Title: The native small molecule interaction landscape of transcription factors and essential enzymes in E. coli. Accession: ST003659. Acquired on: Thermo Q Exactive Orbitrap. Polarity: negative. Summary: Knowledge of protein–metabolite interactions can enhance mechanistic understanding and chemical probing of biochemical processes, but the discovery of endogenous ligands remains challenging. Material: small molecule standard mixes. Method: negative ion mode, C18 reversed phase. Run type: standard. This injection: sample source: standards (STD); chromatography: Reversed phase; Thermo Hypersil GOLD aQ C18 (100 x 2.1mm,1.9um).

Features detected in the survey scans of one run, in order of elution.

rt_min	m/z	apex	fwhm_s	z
3.00	342.925	4.1e4	25	-
3.00	407.192	3.3e4	16	-
3.00	331.082	2.9e4	5	-
3.00	225.059	2.8e4	42	-
3.00	556.806	2.4e4	32	-
3.00	496.917	2.4e4	13	-
3.00	506.861	2.1e4	11	-
3.00	358.944	2.0e4	8	-
3.00	498.915	2.0e4	6	-
3.01	370.919	1.1e5	25	-
3.01	313.148	8.7e4	10	-
3.01	354.942	7.7e4	25	-
3.01	330.957	6.8e4	25	-
3.01	366.959	5.2e4	35	-
3.01	384.934	4.9e4	28	-
3.01	356.940	4.8e4	26	-
3.01	368.957	4.7e4	34	-
3.01	512.894	4.6e4	29	-
3.01	411.933	3.1e4	22	-
3.01	432.920	3.0e4	4	-
3.01	504.808	2.8e4	35	-
3.01	240.961	2.2e4	14	-
3.01	238.937	2.2e4	12	-
3.01	315.181	2.1e4	10	-
3.03	777.087	8.2e4	4	-
3.03	761.109	5.7e4	4	-
3.03	487.006	3.8e4	5	-
3.03	456.905	3.8e4	30	-
3.03	268.993	3.1e4	9	-
3.03	326.947	2.8e4	18	-
3.03	379.899	2.8e4	43	-
3.03	266.995	2.7e4	17	-
3.03	150.953	1.9e4	9	-
3.05	303.160	1.0e5	9	-
3.05	631.150	6.5e4	4	-
3.05	301.071	3.4e4	4	-
3.05	494.823	3.2e4	49	-
3.06	281.975	8.6e4	30	-
3.06	239.074	2.3e4	11	-
3.06	240.124	2.2e4	5	-
3.08	528.871	2.8e4	18	-
3.08	168.997	2.6e4	22	-
3.08	255.123	2.4e4	32	-
3.10	325.148	7.6e4	10	-
3.10	513.997	2.9e4	7	-
3.11	424.086	4.7e4	18	-
3.11	401.028	4.0e4	15	-
3.11	486.003	3.9e4	15	-
3.11	487.964	3.3e4	15	-
3.11	470.091	2.9e4	7	-
3.11	460.914	2.6e4	18	-
3.11	419.018	2.6e4	19	-
3.11	360.003	2.3e4	6	-
3.13	358.007	9.9e4	20	-
3.13	187.011	9.3e4	19	-
3.13	221.081	8.5e4	21	-
3.13	408.859	7.3e4	85	-
3.13	376.006	6.5e4	21	-
3.13	269.045	5.8e4	25	-
3.13	214.002	5.1e4	29	-
3.13	254.082	4.0e4	12	-
3.13	159.044	3.6e4	15	-
3.13	356.897	3.5e4	33	-
3.13	470.025	3.3e4	10	-
3.13	313.165	3.3e4	26	-
3.13	444.086	3.1e4	9	-
3.13	200.988	2.9e4	11	-
3.13	636.781	2.9e4	11	-
3.13	606.825	2.5e4	7	-
3.13	391.197	2.4e4	6	-
3.15	393.102	9.9e4	22	-
3.15	350.027	9.5e4	34	-
3.15	368.062	9.0e4	14	-
3.15	326.118	6.6e4	14	-
3.15	386.139	6.3e4	15	-
3.15	165.040	4.6e4	5	-
3.15	214.087	4.2e4	11	-
3.15	520.823	4.0e4	34	-
3.15	412.929	3.9e4	24	-
3.15	522.801	3.7e4	35	-
3.15	458.008	3.3e4	10	-
3.15	540.889	3.2e4	16	-
3.15	297.955	3.0e4	14	-
3.15	243.055	2.9e4	19	-
3.15	546.821	2.7e4	40	-
3.15	387.202	2.5e4	22	-
3.16	370.060	9.3e4	13	-
3.16	257.139	7.5e4	23	-
3.16	373.985	6.1e4	20	-
3.16	342.065	5.8e4	14	-
3.16	340.067	4.8e4	17	-
3.16	503.942	4.1e4	15	-
3.16	394.954	3.7e4	23	-
3.16	392.882	3.1e4	55	-
3.16	340.962	2.7e4	21	-
3.16	526.777	2.6e4	8	-
3.18	356.045	8.0e4	17	-
3.18	150.937	4.3e4	168	-
3.18	414.058	3.3e4	15	-
3.18	549.947	3.2e4	17	-
3.18	352.934	2.6e4	25	-
3.20	460.064	4.7e4	21	-
3.20	396.952	3.6e4	31	-
3.20	522.839	3.4e4	18	-
3.20	448.871	3.4e4	8	-
3.20	173.117	3.3e4	26	-
3.20	157.122	3.0e4	101	-
3.20	506.841	2.8e4	8	-
3.20	291.124	2.6e4	9	-
3.20	308.117	2.3e4	5	-
3.21	306.119	7.4e4	17	-
3.21	190.123	6.8e4	17	-
3.21	187.097	5.3e4	44	-
3.21	322.097	4.6e4	21	-
3.21	299.150	4.1e4	50	-
3.21	368.103	2.5e4	6	-
3.23	241.072	6.3e4	5	-
3.23	478.865	2.5e4	7	-
3.23	166.923	2.3e4	7	-
3.25	329.160	3.8e4	45	-
3.28	404.012	7.1e4	21	-
3.28	176.992	3.6e4	51	-
3.28	363.029	3.1e4	37	-
3.29	311.975	8.5e4	20	-
3.29	406.861	7.6e4	97	-
3.29	340.884	6.7e4	97	-
3.29	332.112	5.3e4	20	-
3.29	453.142	4.8e4	10	-
3.29	285.149	4.7e4	4	-
3.29	227.201	3.9e4	59	-
3.29	307.916	3.8e4	81	-
3.29	218.985	3.7e4	16	-
3.29	444.858	3.2e4	43	-
3.31	292.935	1.1e5	99	-
3.31	460.836	1.1e5	104	-
3.31	369.083	1.1e5	23	-
3.31	282.948	7.8e4	15	-
3.31	422.839	7.8e4	85	-
3.31	339.163	7.7e4	13	-
3.31	345.155	4.1e4	5	-
3.31	391.197	4.0e4	8	-
3.31	520.823	3.9e4	5	-
3.31	214.144	3.9e4	5	-
3.31	357.035	3.8e4	41	-
3.31	215.092	3.6e4	70	-
3.31	344.911	3.6e4	51	-
3.31	470.820	3.4e4	7	-
3.31	219.027	3.0e4	12	-
3.31	422.892	2.9e4	7	-
3.31	351.904	2.8e4	17	-
3.33	338.886	8.0e4	111	-
3.33	252.136	5.7e4	4	-
3.33	367.882	4.4e4	53	-
3.33	278.956	4.4e4	44	-
3.33	229.050	4.3e4	10	-
3.33	199.006	4.1e4	48	-
3.33	281.121	3.9e4	12	-
3.33	239.074	3.5e4	11	-
3.33	196.979	3.2e4	33	-
3.33	253.087	2.8e4	32	-
3.34	261.065	8.3e4	55	-
3.34	249.153	5.6e4	13	-
3.34	319.933	5.5e4	86	-
3.34	316.119	4.1e4	4	-
3.34	243.123	3.6e4	47	-
3.34	506.841	3.0e4	4	-
3.36	253.144	4.9e4	9	-
3.36	443.091	4.1e4	15	-
3.36	526.830	3.3e4	9	-
3.38	308.913	1.2e5	125	-
3.38	376.129	6.7e4	23	-
3.38	448.817	5.9e4	19	-
3.38	227.128	3.8e4	38	-
3.38	412.850	3.8e4	26	-
3.39	310.909	4.8e4	75	-
3.39	238.937	4.8e4	29	-
3.39	324.906	4.2e4	99	-
3.39	248.941	3.9e4	33	-
3.39	480.862	3.8e4	39	-
3.39	394.954	3.2e4	6	-
3.39	227.077	3.1e4	16	-
3.41	476.813	1.1e5	79	-
3.41	393.899	1.0e5	6	-
3.41	277.956	9.8e4	5	-
3.41	193.965	9.1e4	5	-
3.41	293.139	8.8e4	14	-
3.41	301.035	8.0e4	7	-
3.41	170.063	7.6e4	17	-
3.41	305.952	7.6e4	6	-
3.41	472.959	7.6e4	5	-
3.41	163.059	6.0e4	12	-
3.41	506.807	5.2e4	63	-
3.41	365.904	4.9e4	13	-
3.41	446.873	4.5e4	32	-
3.41	514.100	4.4e4	4	-
3.41	219.967	4.0e4	61	-
3.41	466.845	3.8e4	46	-
3.41	379.899	3.6e4	21	-
3.41	348.871	3.6e4	9	-
3.41	344.893	2.7e4	8	-
3.42	186.973	1.1e5	170	-
3.42	518.963	1.0e5	5	-
3.42	293.933	1.0e5	6	-
3.42	450.834	9.1e4	93	-
3.42	378.986	7.5e4	7	-
3.42	263.942	7.4e4	10	-
3.42	335.911	7.1e4	96	-
3.42	506.946	6.9e4	6	-
3.42	549.088	6.5e4	5	-
3.42	250.938	5.6e4	39	-
3.42	478.811	5.4e4	79	-
3.42	562.798	5.3e4	61	-
3.42	361.012	5.3e4	4	-
3.42	428.846	4.9e4	63	-
3.42	510.800	4.9e4	58	-
3.42	379.919	4.6e4	4	-
3.42	421.894	4.6e4	4	-
3.42	519.060	4.3e4	5	-
3.42	536.818	4.3e4	41	-
3.42	420.877	4.3e4	39	-
3.42	461.835	3.6e4	12	-
3.42	199.169	3.0e4	17	-
3.44	536.801	4.5e4	60	-
3.44	508.804	3.4e4	6	-
3.44	298.941	3.0e4	9	-
3.44	176.951	2.8e4	7	-
3.45	387.202	4.0e4	12	-
3.47	269.082	1.2e5	6	-
3.47	494.842	4.4e4	25	-
3.47	356.897	3.4e4	13	-
3.47	173.117	3.4e4	11	-
3.49	304.952	8.0e4	93	-
3.49	343.175	3.9e4	5	-
3.49	464.795	3.6e4	59	-
3.50	317.066	9.4e4	5	-
3.50	192.970	7.6e4	67	-
3.50	349.093	7.3e4	4	-
3.50	353.179	3.8e4	5	-
3.52	511.124	6.0e4	4	-
3.52	472.853	5.6e4	93	-
3.52	564.795	5.4e4	55	-
3.52	445.234	4.6e4	6	-
3.52	556.805	4.0e4	10	-
3.52	379.885	3.1e4	18	-
3.54	436.854	7.6e4	77	-
3.54	578.830	6.3e4	30	-
3.54	294.933	5.5e4	40	-
3.54	494.806	5.4e4	36	-
3.54	192.948	3.7e4	6	-
3.54	238.895	3.4e4	74	-
3.54	239.074	3.3e4	7	-
3.55	486.986	1.0e5	4	-
3.55	499.004	9.9e4	4	-
3.55	322.927	9.5e4	51	-
3.55	471.009	7.9e4	4	-
3.55	266.916	7.9e4	82	-
3.55	187.133	7.4e4	9	-
3.55	492.790	7.1e4	86	-
3.55	341.051	6.8e4	4	-
3.55	452.830	6.7e4	42	-
3.55	249.927	6.5e4	110	-
3.55	373.186	6.4e4	15	-
3.55	576.833	5.9e4	50	-
3.55	506.860	5.3e4	24	-
3.55	339.919	4.6e4	30	-
3.55	261.979	4.1e4	6	-
3.55	604.808	3.9e4	8	-
3.55	302.953	3.4e4	6	-
3.57	368.879	1.2e5	100	-
3.57	239.034	1.1e5	4	-
3.57	378.898	1.0e5	122	-
3.57	204.987	9.9e4	78	-
3.57	170.067	8.6e4	36	-
3.57	606.770	6.5e4	75	-
3.57	488.830	6.4e4	15	-
3.57	447.223	4.7e4	14	-
3.57	459.875	4.5e4	31	-
3.57	431.879	4.4e4	16	-
3.57	622.803	4.0e4	11	-
3.57	510.853	3.4e4	9	-
3.59	201.112	1.0e5	9	-
3.59	352.883	7.4e4	101	-
3.59	265.995	5.3e4	5	-
3.59	416.899	4.8e4	34	-
3.59	456.841	4.0e4	34	-
3.59	384.855	3.9e4	9	-
3.60	230.018	1.1e5	7	-
3.60	269.990	9.6e4	7	-
3.60	219.003	5.0e4	26	-
3.60	414.901	4.8e4	62	-
3.60	532.840	4.7e4	41	-
3.60	356.117	4.7e4	13	-
3.62	375.181	1.1e5	4	-
3.62	263.998	1.0e5	7	-
3.62	284.142	9.5e4	4	-
3.62	345.170	9.0e4	4	-
3.62	386.905	8.9e4	9	-
3.62	350.904	8.9e4	103	-
3.62	360.889	8.3e4	83	-
3.62	522.818	7.3e4	75	-
3.62	295.988	6.7e4	7	-
3.62	415.143	6.7e4	4	-
3.62	426.848	6.7e4	109	-
3.62	550.781	6.0e4	71	-
3.62	444.894	5.7e4	28	-
3.62	364.848	5.1e4	29	-
3.62	454.844	5.0e4	57	-
3.62	447.858	4.7e4	10	-
3.62	470.820	4.4e4	8	-
3.62	342.146	4.1e4	22	-
3.62	256.236	4.0e4	55	-
3.63	413.144	1.1e5	5	-
3.63	402.883	1.1e5	33	-
3.63	212.074	1.0e5	6	-
3.63	310.004	7.3e4	6	-
3.63	431.228	5.5e4	19	-
3.63	428.845	4.8e4	8	-
3.63	592.790	4.7e4	38	-
3.63	348.871	4.6e4	6	-
3.63	254.013	4.4e4	26	-
3.63	358.909	3.8e4	4	-
3.65	550.834	7.2e4	36	-
3.65	347.077	6.0e4	8	-
3.65	604.828	5.0e4	37	-
3.65	480.861	4.9e4	10	-
3.66	290.067	6.6e4	4	-
3.66	206.985	5.9e4	28	-
3.66	407.880	5.2e4	33	-
3.66	318.968	3.4e4	7	-
3.68	425.208	7.2e4	8	-
3.68	526.098	5.6e4	4	-
3.68	394.894	5.3e4	60	-
3.69	536.817	5.9e4	7	-
3.69	594.807	5.1e4	29	-
3.69	157.122	4.7e4	16	-
3.69	263.943	4.6e4	6	-
3.69	548.836	4.6e4	65	-
3.69	448.817	3.9e4	4	-
3.71	270.656	1.2e5	5	-
3.71	338.903	5.7e4	38	-
3.71	253.082	4.7e4	4	-
3.71	278.933	4.3e4	7	-
3.71	494.859	4.2e4	10	-
3.72	432.097	1.1e5	4	-
3.72	408.876	7.4e4	73	-
3.72	548.818	7.0e4	69	-
3.72	469.046	6.2e4	5	-
3.74	213.115	1.2e5	5	-
3.74	240.139	5.7e4	4	-
3.75	169.065	1.2e5	8	-
3.75	417.049	9.6e4	4	-
3.75	217.144	9.0e4	5	-
3.75	441.035	8.4e4	6	-
3.75	219.027	8.3e4	57	-
3.75	318.134	8.1e4	4	-
3.75	177.074	7.5e4	37	-
3.75	566.811	6.6e4	49	-
3.75	432.876	6.4e4	103	-
3.75	540.811	5.9e4	52	-
3.77	455.050	1.2e5	6	-
3.77	499.023	1.1e5	5	-
3.77	483.044	8.3e4	5	-
3.77	357.191	8.2e4	29	-
3.77	306.928	6.6e4	15	-
3.77	562.833	6.4e4	24	-
3.77	164.953	6.4e4	58	-
3.77	185.060	6.2e4	4	-
3.77	590.793	5.8e4	71	-
3.77	225.055	5.6e4	5	-
3.77	162.954	5.2e4	15	-
3.77	202.989	5.1e4	32	-
3.78	443.033	9.5e4	7	-
3.78	264.918	8.8e4	98	-
3.78	349.926	6.6e4	72	-
3.78	562.797	4.8e4	21	-
3.78	506.805	4.6e4	15	-
3.80	490.846	1.0e5	84	-
3.80	185.117	6.2e4	71	-
3.80	434.856	6.1e4	96	-
3.81	252.090	1.1e5	4	-
3.81	199.133	1.0e5	22	-
3.81	635.129	1.0e5	4	-
3.81	251.082	8.7e4	4	-
3.81	215.128	8.3e4	14	-
3.81	564.813	8.1e4	32	-
3.81	390.882	8.0e4	61	-
3.81	406.861	7.1e4	15	-
3.81	580.826	5.8e4	15	-
3.81	450.887	5.5e4	27	-
3.81	364.848	4.3e4	13	-
3.83	541.204	9.7e4	6	-
3.83	456.841	7.2e4	20	-
3.83	236.940	6.1e4	70	-
3.83	164.969	5.0e4	61	-
3.84	388.883	1.1e5	138	-
3.84	462.833	9.4e4	88	-
3.84	464.849	8.3e4	75	-
3.84	580.791	6.1e4	41	-
3.86	321.173	1.1e5	8	-
3.86	294.911	1.1e5	156	-
